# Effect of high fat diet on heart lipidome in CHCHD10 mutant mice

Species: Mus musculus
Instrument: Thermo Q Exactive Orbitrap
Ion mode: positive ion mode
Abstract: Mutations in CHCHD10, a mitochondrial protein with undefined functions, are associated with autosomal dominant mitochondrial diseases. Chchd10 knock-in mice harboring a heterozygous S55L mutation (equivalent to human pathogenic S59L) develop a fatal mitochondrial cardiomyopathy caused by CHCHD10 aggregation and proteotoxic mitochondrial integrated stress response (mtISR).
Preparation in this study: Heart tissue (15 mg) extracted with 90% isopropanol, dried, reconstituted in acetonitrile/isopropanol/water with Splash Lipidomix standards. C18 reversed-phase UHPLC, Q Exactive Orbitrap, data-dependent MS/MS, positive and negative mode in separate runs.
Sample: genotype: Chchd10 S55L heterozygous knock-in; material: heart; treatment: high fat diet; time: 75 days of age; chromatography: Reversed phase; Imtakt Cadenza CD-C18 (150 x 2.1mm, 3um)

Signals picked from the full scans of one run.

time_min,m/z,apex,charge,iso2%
6.51,540.3654,2.5e6,1,7
6.51,995.6778,2.1e6,1,16
6.51,469.3412,1.6e6,1,-
6.51,346.3326,1.3e6,1,-
6.51,1030.6803,8.4e5,1,-
6.51,478.3884,7.8e5,1,-
6.51,1017.6562,7.0e5,1,-
6.51,1008.6978,6.9e5,1,22
6.51,972.6892,6.1e5,-,-
6.51,562.3474,5.2e5,1,-
6.51,319.2989,4.8e5,1,-
6.51,642.4774,4.6e5,1,-
6.51,1037.7244,4.2e5,1,-
6.51,933.5918,3.2e5,1,-
6.51,547.2900,3.1e5,-,-
6.51,994.6725,3.0e5,-,-
6.53,966.6513,4.5e6,1,17
6.53,486.3454,4.4e6,-,-
6.53,525.3080,2.9e6,-,-
6.53,336.3254,2.3e6,1,-
6.53,988.6325,2.1e6,1,16
6.53,570.3526,1.8e6,-,-
6.53,468.3889,1.7e6,1,-
6.53,376.3178,1.0e6,1,-
6.53,508.3272,7.2e5,-,-
6.53,1010.6147,6.7e5,-,-
6.53,1015.7414,3.9e5,1,-
6.53,1023.6364,3.7e5,-,-
6.53,498.4153,3.5e5,1,-
6.53,1001.6534,2.8e5,1,72
6.55,510.3549,2.3e6,1,6
6.55,518.2646,1.9e6,1,9
6.55,959.6065,1.7e6,1,16
6.55,462.2970,1.1e6,1,-
6.55,524.2718,1.0e6,1,-
6.55,586.3263,7.7e5,1,-
6.55,981.5866,6.7e5,1,17
6.55,399.3940,3.9e5,1,-
6.55,392.2912,3.5e5,-,-
6.55,965.6445,3.3e5,-,-
6.55,506.3238,3.2e5,-,-
6.55,1004.6014,2.8e5,-,-
6.57,339.2888,8.5e5,1,-
6.58,502.3257,4.4e6,1,3
6.58,518.3001,1.7e6,1,7
6.58,1102.6141,1.4e6,1,23
6.58,1109.6603,1.2e6,1,21
6.58,1087.6780,1.2e6,1,19
6.58,1124.5954,5.5e5,1,-
6.58,1131.6418,4.4e5,1,-
6.60,1080.6339,1.6e6,1,21
6.60,618.3604,4.0e5,1,-
6.60,904.8303,3.3e5,1,-
6.60,312.3619,3.3e5,1,-
6.60,786.5991,3.1e5,-,-
6.60,900.7988,3.1e5,1,-
6.60,810.5987,2.8e5,-,-
6.62,341.3043,3.5e6,1,3
6.62,639.2885,1.2e6,1,13
6.62,565.3128,8.9e5,1,-
6.62,536.3704,8.3e5,1,-
6.62,902.8144,4.9e5,1,-
6.62,646.3912,4.8e5,1,-
6.62,661.2701,3.9e5,1,-
6.62,598.4517,3.9e5,1,-
6.62,600.3497,3.4e5,-,-
6.62,636.4223,3.4e5,-,-
6.62,543.4145,2.9e5,-,-
6.62,877.8036,2.8e5,1,-
6.64,714.4675,2.1e6,1,15
6.64,645.2976,1.8e6,1,7
6.64,742.4998,6.8e5,1,16
6.66,424.3626,1.2e6,1,-
6.66,407.3361,4.7e5,1,-
6.66,735.3970,3.9e5,1,-
6.66,768.3735,3.7e5,1,-
6.66,348.2890,2.9e5,-,-
6.68,526.3133,3.5e6,1,5
6.68,681.3418,1.8e6,-,-
6.68,696.3799,1.1e6,-,-
6.68,710.3932,8.5e5,1,12
6.68,695.3573,6.9e5,-,-
6.68,792.4097,3.8e5,1,-
6.68,658.5088,3.3e5,1,-
6.68,719.4230,3.3e5,1,-
6.68,597.3328,3.1e5,1,-
6.70,738.4245,5.0e6,1,10
6.70,675.2602,4.0e6,1,12
6.70,659.2859,3.9e6,1,6
6.70,352.3204,2.9e6,1,3
6.70,697.3602,2.9e6,1,10
6.70,724.4089,2.8e6,1,9
6.70,700.3128,9.2e5,1,-
6.70,548.2950,7.9e5,1,-
6.70,397.3782,3.3e5,1,-
6.72,374.3023,5.9e5,1,-
6.72,335.2938,5.5e5,1,-
6.74,506.3602,4.9e6,1,5
6.74,358.3673,3.7e6,1,3
6.74,554.4257,3.5e5,1,-
6.76,504.3413,5.8e5,1,-
6.76,425.2658,5.6e5,1,-
6.76,509.3025,4.6e5,1,-
6.76,441.2394,4.3e5,1,-
6.76,392.2820,3.4e5,1,-
6.76,528.3411,2.8e5,1,-
6.78,532.3369,1.3e6,1,6
6.78,506.3243,6.2e5,1,-
6.78,614.4827,4.2e5,-,-
6.78,504.4044,3.2e5,1,-
6.80,324.2893,1.2e6,1,-
6.80,623.3483,7.0e5,1,8
6.80,363.3100,6.3e5,1,-
6.80,380.3366,6.1e5,1,-
6.84,581.3593,3.5e5,1,-
6.88,536.3709,9.1e5,1,4
6.90,508.3761,5.6e6,1,4
6.90,460.2795,4.9e6,1,4
6.90,482.2616,1.6e6,1,4
6.90,650.4387,1.2e6,1,10
6.90,875.5880,7.8e5,1,15
6.90,897.5699,5.5e5,1,14
6.90,530.3584,4.4e5,1,-
6.90,430.3900,3.0e5,1,-
6.92,513.3186,8.8e5,1,5
6.92,495.3081,7.9e5,1,-
6.92,535.3002,6.6e5,1,8
6.92,476.2540,6.2e5,1,-
6.92,477.2970,3.2e5,1,-
6.92,498.2355,3.1e5,1,-
6.92,919.5522,2.9e5,1,-
6.96,336.3105,4.2e5,1,-
6.96,319.2841,3.6e5,-,-
6.98,370.3678,5.0e5,1,-
7.00,314.3414,3.2e5,1,-
7.02,478.3888,1.0e6,1,7
7.02,526.4306,5.2e5,1,-
7.02,440.3730,4.4e5,1,-
7.02,535.3177,3.6e5,1,-
7.04,468.3081,1.4e6,1,-
7.04,490.2899,3.0e5,1,-
7.06,486.2952,2.7e6,1,4
7.06,502.2690,2.8e5,1,-
7.08,508.2773,9.7e5,1,-
7.08,440.3140,3.9e5,1,-
7.10,420.3315,5.0e5,1,-
7.12,352.3207,4.1e5,-,-
7.16,546.3528,3.1e6,1,4
7.16,562.3262,6.3e5,1,8
7.16,638.4024,3.8e5,1,7
7.20,466.3304,3.3e5,1,-
7.24,270.3154,8.3e5,1,-
7.24,511.3180,4.1e5,1,-
7.27,550.3869,1.1e6,1,-
7.29,494.3608,2.7e5,1,-
7.31,672.5256,2.8e5,1,-
7.33,326.3779,5.1e5,1,-
7.33,377.2661,3.2e5,1,-
7.33,587.3489,3.1e5,1,-
7.35,344.3158,6.2e5,1,-
7.35,366.2979,2.9e5,1,-
7.39,498.4148,4.5e6,1,6
7.39,608.3921,6.0e5,1,-
7.39,407.2550,2.7e5,-,-
7.41,631.3289,2.1e6,-,-
7.41,666.3092,7.2e5,-,-
7.41,628.4970,5.0e5,-,-
7.41,647.3025,4.6e5,-,-
7.43,1154.6922,1.7e6,-,-
7.43,552.3285,1.1e6,-,-
7.43,872.6292,1.1e6,1,-
7.43,554.1760,9.2e5,1,-
7.43,371.1003,5.6e5,-,-
7.43,848.0111,5.6e5,-,-
7.47,1074.1914,2.2e6,2,-
7.47,543.3415,1.6e6,2,-
7.47,1066.7060,1.5e6,2,-
7.47,341.3042,1.0e6,-,-
7.48,1058.7200,2.6e6,2,-
7.48,622.4074,1.2e6,-,-
7.48,1109.1931,8.9e5,2,-
7.48,261.9303,4.6e5,-,-
7.50,1070.2163,5.7e6,1,-
7.50,808.0326,4.5e6,2,-
7.50,482.3243,3.4e6,1,-
7.50,805.0260,2.0e6,2,-
7.50,1005.6850,1.7e6,1,-
7.50,1100.6447,1.3e6,1,-
7.50,608.3233,1.2e6,-,-
7.50,550.8270,1.2e6,-,-
7.50,1027.6673,1.0e6,1,-
7.50,814.0108,9.4e5,-,-
7.50,1127.6766,9.2e5,-,-
7.50,1077.1946,9.2e5,1,53
7.50,524.0614,4.1e5,-,-
7.50,1138.7014,3.5e5,-,-
7.52,524.4467,2.4e6,-,-
7.52,809.0350,2.1e6,-,-
7.52,1112.2035,1.4e6,2,-
7.52,524.2827,1.2e6,-,-
7.52,552.8315,1.0e6,-,-
7.52,374.3620,9.4e5,-,-
7.52,829.6054,7.2e5,-,-
7.52,1078.6989,6.7e5,2,-
7.54,1073.7470,1.3e6,1,-
7.54,812.5104,9.0e5,-,-
7.56,1155.6950,1.0e6,-,-
7.56,561.8165,6.5e5,-,-
7.56,626.2961,5.8e5,-,-
7.56,420.3316,4.2e5,-,-
7.58,614.3406,2.6e6,1,-
7.58,631.3294,1.7e6,1,-
7.58,679.4760,1.1e6,1,-
7.58,572.3677,6.8e5,-,-
7.58,666.3100,6.0e5,-,-
7.58,584.4745,5.8e5,-,-
7.58,655.4386,3.5e5,-,-
7.58,623.2897,3.4e5,-,-
7.58,568.3363,3.0e5,-,-
7.60,649.3642,6.3e5,-,-
7.60,604.3099,4.6e5,-,-
7.60,624.2962,4.0e5,-,-
7.62,784.5768,2.8e6,1,11
7.62,714.5350,6.4e5,-,-
7.62,646.2787,3.7e5,-,-
7.62,647.3028,3.4e5,-,-
7.62,662.4404,2.9e5,-,-
7.62,625.3117,2.7e5,-,-
7.66,452.3126,6.4e5,-,-
7.68,300.2893,8.3e5,1,-
7.70,563.3487,5.0e5,1,-
7.70,541.3657,4.7e5,1,-
7.72,1049.6512,6.0e5,1,17
7.72,540.4458,5.5e5,1,-
7.72,442.3885,3.7e5,1,-
7.72,376.3180,2.9e5,1,-
7.74,694.4638,1.0e6,1,13
7.74,904.8295,4.1e5,-,-
7.74,666.4696,3.9e5,1,-
7.74,594.2742,3.6e5,-,-
7.74,532.3368,3.5e5,-,-
7.74,716.4465,2.9e5,1,-
7.74,468.4038,2.7e5,-,-
7.76,314.3412,4.2e6,1,3
7.76,1027.6680,4.0e6,1,14
7.76,510.3550,1.0e6,1,-
7.76,524.4035,7.8e5,1,-
7.76,650.4380,6.0e5,1,-
7.76,1043.6417,3.9e5,1,-
7.78,740.5505,5.1e6,1,13
7.78,670.5092,1.1e6,1,15
7.78,1023.5722,7.5e5,1,-
7.78,996.6111,6.6e5,2,-
7.78,566.2757,6.0e5,-,-
7.78,461.2622,3.5e5,-,-
7.78,839.0996,3.5e5,-,-
7.78,608.3921,3.1e5,-,-
7.78,982.6141,2.8e5,2,-
7.78,501.7983,2.8e5,-,-
7.78,1007.1462,2.8e5,-,-
7.80,1005.6861,5.3e6,1,20
7.80,341.3044,4.9e6,1,3
7.80,354.3360,9.6e5,1,-
7.80,529.3987,7.2e5,1,-
7.80,336.3254,6.9e5,1,-
7.80,497.3426,5.6e5,1,-
7.80,876.7997,5.1e5,1,-
7.80,902.8159,4.9e5,1,-
7.80,874.7843,4.8e5,1,-
7.80,421.2707,4.1e5,1,-
7.80,993.6044,4.0e5,2,-
7.80,900.7989,3.3e5,1,-
7.80,595.2934,3.0e5,1,-
7.80,569.4282,2.9e5,-,-
7.80,693.4800,2.8e5,-,-
7.80,905.8341,2.7e5,-,-
7.81,1001.5901,1.7e6,1,22
7.81,583.4435,5.9e5,1,-
7.81,1019.5577,5.8e5,1,50
7.81,310.3094,5.1e5,1,-
7.81,786.6006,5.0e5,1,-
7.81,1016.5495,4.8e5,1,41
7.81,788.6136,4.7e5,1,-
7.81,810.6016,3.7e5,1,-
7.81,741.9544,3.6e5,2,-
7.81,581.2403,3.0e5,-,-
7.81,1003.0917,2.9e5,2,-
7.81,1038.5341,2.8e5,1,64
7.81,806.5675,2.7e5,-,-
7.83,566.3808,2.0e6,1,8
7.83,986.1227,9.2e5,1,-
7.83,588.2578,4.9e5,-,-
7.83,501.2970,4.5e5,-,-
7.83,1008.1041,3.9e5,-,-
7.83,1004.5952,3.8e5,2,-
7.83,1041.5410,3.1e5,1,44
7.83,576.4003,3.0e5,1,-
7.85,1007.6033,2.4e6,1,20
7.85,838.5973,2.9e5,1,-
7.87,508.3392,8.4e5,1,-
7.87,1029.5858,8.0e5,1,-
7.89,526.2873,3.1e6,1,5
7.89,326.3049,1.2e6,1,-
7.89,542.2609,6.0e5,1,-
7.89,496.4202,6.0e5,1,-
7.91,626.4831,1.1e6,1,-
7.91,611.2655,4.0e5,1,-
7.93,538.3865,7.7e5,1,7
7.93,646.2462,2.7e5,1,-
7.95,373.2111,6.1e5,1,-
7.95,664.4541,5.3e5,1,-
7.95,435.1817,3.1e5,1,-
8.01,481.4085,2.9e5,-,-
8.05,508.3766,2.9e6,1,5
8.05,625.3651,2.8e5,1,-
8.07,582.4579,7.4e5,1,-
8.07,728.5526,3.6e5,1,9
8.09,454.3891,2.0e6,1,5
8.09,651.3808,7.8e5,1,8
8.09,452.3948,4.5e5,1,-
8.14,910.6469,3.7e5,1,20
8.24,608.4737,5.5e6,1,7
8.24,537.3337,7.2e5,1,-
8.24,684.5260,5.0e5,1,9
8.24,515.3521,3.1e5,1,-
8.30,538.3869,4.3e6,1,6
8.30,282.2791,9.1e5,1,-
8.30,866.6201,3.9e5,-,-
8.32,510.3921,2.2e6,1,6
8.32,431.3841,1.2e6,1,4
8.34,678.4704,2.0e6,1,10
8.34,408.3083,1.2e6,1,-
8.34,560.3686,4.9e5,1,-
8.34,424.2821,4.8e5,1,-
8.34,444.3312,3.7e5,1,-
8.36,563.3489,1.6e6,1,3
8.36,541.3669,1.1e6,1,-
8.36,411.3036,6.5e5,1,-
8.36,430.3638,3.5e5,1,-
8.36,532.3736,3.2e5,1,-
8.36,579.3227,2.8e5,1,-
8.38,930.4254,3.2e6,1,20
8.38,907.3492,2.7e6,1,17
8.38,986.4878,1.9e6,1,22
8.38,972.4724,1.2e6,1,21
8.38,418.2161,5.3e5,1,-
8.38,411.1816,4.9e5,1,-
8.38,361.1669,4.4e5,1,41
8.38,929.4054,4.1e5,-,-
8.38,958.4567,3.3e5,1,19
8.38,429.1544,3.2e5,1,41
8.38,349.2111,3.0e5,1,-
8.40,923.3232,9.4e5,1,25
8.40,640.4990,6.4e5,1,-
8.40,790.5586,3.2e5,1,-
8.44,564.4467,4.7e6,1,8
8.46,386.3256,1.4e6,1,-
8.46,757.6478,6.1e5,1,10
8.48,448.2962,4.2e5,1,-
8.48,494.4048,4.0e5,1,-
8.48,822.5941,3.4e5,1,-
8.48,595.2709,2.9e5,-,-
8.50,488.3110,4.8e6,1,5
8.50,510.2932,1.7e6,1,5
8.50,931.6509,6.0e5,1,16
8.50,504.2850,4.3e5,1,27
8.50,786.6006,4.2e5,1,-
8.50,953.6331,4.1e5,1,14
8.50,788.6130,3.1e5,1,-
8.50,874.7856,2.9e5,-,-
8.50,526.2671,2.8e5,1,-
8.58,492.3450,3.0e5,1,-
8.60,596.4737,5.4e5,1,5
8.63,520.4216,2.6e6,1,6
8.67,496.3403,5.5e5,-,-
8.69,326.3782,2.0e6,1,3
8.75,312.3625,1.5e6,1,3
8.75,468.3458,6.8e5,1,7
8.77,546.3535,1.8e6,1,5
8.77,408.3085,1.5e6,1,4
8.77,424.2824,6.7e5,1,-
8.77,394.2167,6.4e5,1,-
8.77,628.1953,5.8e5,1,39
8.77,822.5641,4.8e5,1,14
8.77,431.3844,4.6e5,1,-
8.77,790.5597,3.9e5,1,12
8.77,818.5910,3.0e5,1,16
8.79,508.4367,8.5e5,1,10
8.79,337.1673,6.1e5,1,37
8.81,523.3610,4.6e5,-,-
8.81,552.4475,3.8e5,1,-
8.81,552.4031,3.2e5,1,-
8.81,405.1548,3.0e5,1,39
8.83,539.3500,7.5e5,1,-
8.85,476.3951,9.0e5,1,5
8.85,517.3678,5.2e5,1,8
8.85,387.3041,3.9e5,1,-
8.85,459.3684,3.3e5,1,-
8.85,968.2285,2.8e5,1,-
8.89,500.4316,5.7e5,1,-
